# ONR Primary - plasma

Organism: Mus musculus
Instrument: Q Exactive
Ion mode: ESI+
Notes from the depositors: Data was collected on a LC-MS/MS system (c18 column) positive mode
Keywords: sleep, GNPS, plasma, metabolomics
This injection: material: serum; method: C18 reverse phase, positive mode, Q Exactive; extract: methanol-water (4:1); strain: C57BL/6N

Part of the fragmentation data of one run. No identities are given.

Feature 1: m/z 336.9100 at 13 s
#Ion m/z	Abund %
64.9778	8
80.9480	25
90.9766	41
140.0679	19
191.0766	17
200.0403	100
201.0435	19
241.0246	8
269.0193	40
272.8675	7

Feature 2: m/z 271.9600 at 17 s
#Ion m/z	Abund %
80.9480	40
82.9450	13
96.9219	17
98.9190	7
140.0683	6
212.9753	2
212.9995	5
214.0062	100
215.0095	3
234.9816	7

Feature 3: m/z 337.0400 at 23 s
#Ion m/z	Abund %
80.9481	12
156.9813	17
174.9916	62
193.0021	34
198.0068	11
217.0021	100
228.0516	13
235.0124	25
258.0285	14
277.0230	14

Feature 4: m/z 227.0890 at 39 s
#Ion m/z	Abund %
70.9582	13
72.9374	8
84.9598	15
143.9193	7
163.0025	7
187.0276	21
203.9379	7
205.0392	7
208.9428	6
227.0891	100

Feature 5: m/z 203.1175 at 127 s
#Ion m/z	Abund %
84.9598	3
121.9581	12
138.9863	3
139.9823	34
143.9189	2
158.0960	2
161.0968	3
162.9848	3
188.0947	11
203.1183	100

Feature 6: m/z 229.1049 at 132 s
#Ion m/z	Abund %
84.9598	12
91.0541	7
93.8892	6
98.8563	6
99.9690	6
166.9799	7
211.1264	100
229.1047	43

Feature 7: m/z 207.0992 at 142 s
#Ion m/z	Abund %
84.9599	100
102.9703	11
120.9808	2
125.9863	28
143.9969	26
162.0074	2
167.0128	11
184.9690	4
207.0990	9

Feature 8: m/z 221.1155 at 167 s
#Ion m/z	Abund %
98.9754	11
139.9240	70
157.9349	27
163.0756	29
174.9856	17
175.0276	13
179.1070	12
180.9500	21
198.0008	19
221.1155	100

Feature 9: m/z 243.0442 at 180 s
#Ion m/z	Abund %
105.0334	13
142.9822	13
151.0753	13
169.0860	17
179.0007	85
187.0078	31
197.0128	100
202.0160	28
215.0226	17
220.0279	34

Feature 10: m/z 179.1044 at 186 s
#Ion m/z	Abund %
56.9653	100
70.9808	2
97.9914	58
102.9483	3
113.9634	3
116.0020	19
119.0492	2
139.0180	9
155.9749	8
179.1051	4

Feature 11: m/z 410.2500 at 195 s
#Ion m/z	Abund %
61.9559	2
102.9027	2
163.7987	2
170.0853	2
203.1184	2
246.1852	72
247.1886	3
264.1955	13
286.7565	3
410.2541	100

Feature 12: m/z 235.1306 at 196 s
#Ion m/z	Abund %
109.9585	27
132.9039	7
179.1071	10
188.9244	7
189.1270	7
193.9284	16
204.1383	18
211.9397	21
213.0118	50
235.1309	100

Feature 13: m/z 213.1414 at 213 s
#Ion m/z	Abund %
129.0479	23
130.9582	12
131.9298	56
145.0428	34
148.9689	18
149.9404	79
172.9564	35
195.1312	21
197.1102	10
213.1418	100

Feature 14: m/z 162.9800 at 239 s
#Ion m/z	Abund %
80.9315	17
80.9451	8
82.0139	7
100.0243	26
116.9660	10
118.0350	7
121.9579	100
123.0401	7
139.9680	13
139.9816	36

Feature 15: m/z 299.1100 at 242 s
#Ion m/z	Abund %
84.9597	19
95.0854	17
130.0653	15
202.2476	17
253.8810	19
271.1449	23
299.1089	100

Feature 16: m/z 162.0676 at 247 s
#Ion m/z	Abund %
80.9315	16
80.9451	7
84.9599	8
116.9661	8
121.9579	100
138.9857	5
139.9686	12
139.9822	32
140.0297	4
145.0647	6

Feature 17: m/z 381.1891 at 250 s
#Ion m/z	Abund %
146.0296	5
223.2610	6
330.2023	6
362.2312	35
363.2353	27
381.1883	100

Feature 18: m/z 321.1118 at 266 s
#Ion m/z	Abund %
182.9962	17
201.0070	45
219.0183	19
224.0228	9
239.0591	10
257.0696	100
257.1051	11
275.0800	64
280.0856	44
298.0958	13

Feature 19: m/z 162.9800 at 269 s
#Ion m/z	Abund %
80.9315	18
82.0139	6
100.0243	23
116.9662	6
118.0349	7
121.9579	100
123.0403	7
139.9686	12
139.9821	22
140.0298	5

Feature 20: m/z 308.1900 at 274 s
#Ion m/z	Abund %
120.0112	7
138.0220	100
243.0891	15
244.0948	8
261.1005	14
262.1051	4
266.1051	5
289.2343	13
290.2098	5
308.1890	10

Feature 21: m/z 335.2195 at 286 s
#Ion m/z	Abund %
84.9600	10
105.0699	55
243.1342	2
248.8490	3
253.2737	2
271.1218	12
289.1325	3
294.1364	5
318.2427	3
335.2218	100

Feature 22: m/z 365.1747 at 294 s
#Ion m/z	Abund %
227.0960	4
253.1109	7
265.1108	8
283.1211	35
301.1317	100
302.1348	5
319.1426	91
320.1462	5
324.1480	32
342.1589	23

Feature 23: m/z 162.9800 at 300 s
#Ion m/z	Abund %
80.9315	18
80.9451	4
82.0140	5
100.0243	17
118.0348	5
121.9579	100
123.0402	6
139.9684	13
139.9821	13
140.0298	4

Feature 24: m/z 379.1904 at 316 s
#Ion m/z	Abund %
262.2528	26
263.2573	6
279.1277	6
297.1364	40
315.1474	100
316.1505	6
333.1586	91
334.1599	6
338.1633	37
356.1759	28

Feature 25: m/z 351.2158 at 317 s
#Ion m/z	Abund %
84.9602	3
121.1015	5
204.8394	3
243.9778	3
263.1615	21
300.2318	21
301.2366	4
332.2578	100
333.2636	35
351.2147	76

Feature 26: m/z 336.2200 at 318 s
#Ion m/z	Abund %
74.9314	6
84.9600	37
248.8512	10
253.1119	8
266.8620	8
271.1219	54
272.1256	30
277.1793	11
289.1319	12
336.2189	100

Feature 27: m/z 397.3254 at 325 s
#Ion m/z	Abund %
70.9681	2
144.0229	3
154.0123	2
238.2337	3
310.2863	3
379.3140	100
380.3158	11
397.3257	23

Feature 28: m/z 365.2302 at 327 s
#Ion m/z	Abund %
111.1142	2
132.8532	2
283.1258	2
283.1579	9
301.1357	6
301.1690	8
324.1839	4
332.2585	18
333.2622	5
365.2299	100

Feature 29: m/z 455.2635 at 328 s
#Ion m/z	Abund %
69.0451	92
79.0542	3
81.0697	3
95.0856	3
96.1184	3
111.0439	4
129.0544	4
193.1223	100
194.1248	3
291.2307	19

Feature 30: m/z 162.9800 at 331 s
#Ion m/z	Abund %
80.9315	17
82.0139	4
98.9419	3
100.0243	17
118.0350	5
121.9579	100
123.0403	5
139.9685	14
139.9822	9
140.0297	3

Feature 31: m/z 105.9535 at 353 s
#Ion m/z	Abund %
53.0392	3
60.0813	2
63.9290	7
64.9276	100
64.9552	9
65.0390	13
70.0654	3
79.0544	4
88.0759	2
103.0546	2

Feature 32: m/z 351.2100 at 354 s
#Ion m/z	Abund %
81.0700	13
119.0863	9
127.0726	31
179.0676	14
263.1617	31
309.1146	11
310.1324	24
311.1299	69
328.1446	23
329.1414	100

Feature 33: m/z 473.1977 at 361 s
#Ion m/z	Abund %
136.9311	17
154.9417	26
172.9526	33
210.9682	22
228.9781	20
319.1942	24
337.2057	21
455.1870	37
456.1924	5
473.1982	100

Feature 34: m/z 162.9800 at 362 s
#Ion m/z	Abund %
80.9315	18
82.0138	4
98.9419	3
100.0243	15
118.0348	4
121.1010	2
121.9578	100
123.0403	6
139.9684	13
139.9820	6

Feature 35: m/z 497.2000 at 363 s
#Ion m/z	Abund %
86.0964	11
154.9417	9
184.0733	100
185.0766	9
210.9679	7
228.9788	8
343.1949	20
473.1966	10
479.1862	29
497.1997	4

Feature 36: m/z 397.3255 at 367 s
#Ion m/z	Abund %
379.3140	100
380.3163	13
397.3242	17

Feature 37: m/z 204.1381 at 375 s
#Ion m/z	Abund %
112.9667	2
113.9637	33
121.9579	31
131.9742	10
139.9684	4
139.9821	3
154.9902	10
162.9846	5
189.1145	5
204.1384	100

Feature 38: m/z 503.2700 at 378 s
#Ion m/z	Abund %
95.0857	3
363.2888	3
467.2974	100
468.3037	11
503.2734	15

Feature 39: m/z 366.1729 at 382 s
#Ion m/z	Abund %
81.0703	5
109.1015	5
323.1319	25
324.1464	10
325.1447	87
331.2635	12
343.1568	100
349.2759	11
357.1736	7
366.1724	73

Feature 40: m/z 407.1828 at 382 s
#Ion m/z	Abund %
323.1313	5
325.1461	81
326.1483	5
342.1583	13
343.1571	100
357.1707	5
366.1734	54
367.1742	6
384.1591	12
407.1832	57

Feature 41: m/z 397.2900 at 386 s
#Ion m/z	Abund %
84.9598	10
119.0852	4
315.1832	9
333.1930	7
356.2100	5
379.3137	100
380.3167	12
397.2895	77

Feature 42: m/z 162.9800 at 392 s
#Ion m/z	Abund %
80.9315	18
82.0139	4
98.9420	3
100.0243	13
105.0335	12
118.0349	4
121.9579	100
123.0404	5
139.9684	14
139.9820	4

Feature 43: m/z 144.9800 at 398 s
#Ion m/z	Abund %
62.9295	24
103.9556	26
121.9661	100
131.9617	3
144.9822	14

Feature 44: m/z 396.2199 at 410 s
#Ion m/z	Abund %
335.1668	44
336.1862	18
337.1828	100
338.1869	10
353.1777	10
354.1959	7
355.1935	66
377.2116	8
378.2089	67
379.2132	8

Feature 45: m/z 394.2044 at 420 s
#Ion m/z	Abund %
95.0857	5
336.1861	12
351.1604	21
352.1800	14
353.1772	98
370.1895	13
371.1882	100
372.1931	7
385.2054	11
394.2040	70

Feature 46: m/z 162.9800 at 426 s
#Ion m/z	Abund %
80.9315	17
82.0140	4
98.9419	3
100.0244	11
107.0855	3
118.0350	4
121.1011	3
121.9579	100
123.0402	4
139.9685	13

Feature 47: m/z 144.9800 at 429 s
#Ion m/z	Abund %
62.9294	24
103.9556	25
121.9661	100
131.9617	3
144.9821	15

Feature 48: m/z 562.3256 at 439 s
#Ion m/z	Abund %
77.0056	24
89.0598	11
95.0159	41
118.0317	11
145.0679	44
147.0471	100
189.0940	23
191.0734	15
235.0993	8
239.0947	8

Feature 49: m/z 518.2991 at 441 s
#Ion m/z	Abund %
77.0056	25
95.0159	42
118.0320	11
145.0679	100
147.0471	48
189.0942	31
191.0733	13
233.1203	15
239.0952	8
321.1713	14

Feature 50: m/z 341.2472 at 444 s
#Ion m/z	Abund %
67.0547	31
81.0701	42
93.0367	37
93.0698	31
95.0855	44
131.0854	38
133.1011	36
145.1013	32
159.1170	39
341.2444	100

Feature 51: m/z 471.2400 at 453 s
#Ion m/z	Abund %
90.9766	6
96.9340	3
142.9388	16
323.1949	5
471.2358	100

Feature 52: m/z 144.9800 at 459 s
#Ion m/z	Abund %
62.9295	24
103.9556	25
121.9661	100
131.9617	3
144.9821	15

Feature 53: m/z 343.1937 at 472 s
#Ion m/z	Abund %
56.9651	9
81.0701	11
84.9602	9
95.0857	10
121.1015	9
159.0655	11
272.1104	9
301.2490	16
332.8061	8
343.1933	100

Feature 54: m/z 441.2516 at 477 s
#Ion m/z	Abund %
95.0855	8
247.2400	7
321.2091	72
322.2151	8
339.2212	100
340.2251	8
362.2367	44
374.4090	6
395.2487	19
418.2712	6

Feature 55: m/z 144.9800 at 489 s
#Ion m/z	Abund %
62.9295	24
103.9556	27
121.9661	100
131.9617	3
144.9821	15

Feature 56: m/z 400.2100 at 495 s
#Ion m/z	Abund %
103.9554	13
121.9662	100
144.9822	97
162.9689	17
194.9585	6
205.0282	11
219.0447	7
233.0600	7
259.1478	9
359.2168	14

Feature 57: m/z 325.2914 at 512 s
#Ion m/z	Abund %
57.0704	3
75.0263	65
83.0857	3
93.0367	100
107.0524	8
116.0526	45
233.9003	3
261.8958	4
284.2945	33
325.2918	41

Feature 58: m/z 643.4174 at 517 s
#Ion m/z	Abund %
59.0495	15
171.0138	4
205.1205	3
211.0948	3
249.0855	5
249.1097	100
321.2015	4
365.1940	29
527.3333	10
643.4182	99

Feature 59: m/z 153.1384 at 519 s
#Ion m/z	Abund %
71.9405	12
88.0043	11
89.0020	30
98.0072	11
111.0202	14
111.9683	6
112.0179	41
112.9667	15
113.0166	6
153.1386	100

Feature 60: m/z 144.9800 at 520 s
#Ion m/z	Abund %
62.9295	23
103.9556	26
121.9661	100
131.9617	3
144.9822	16
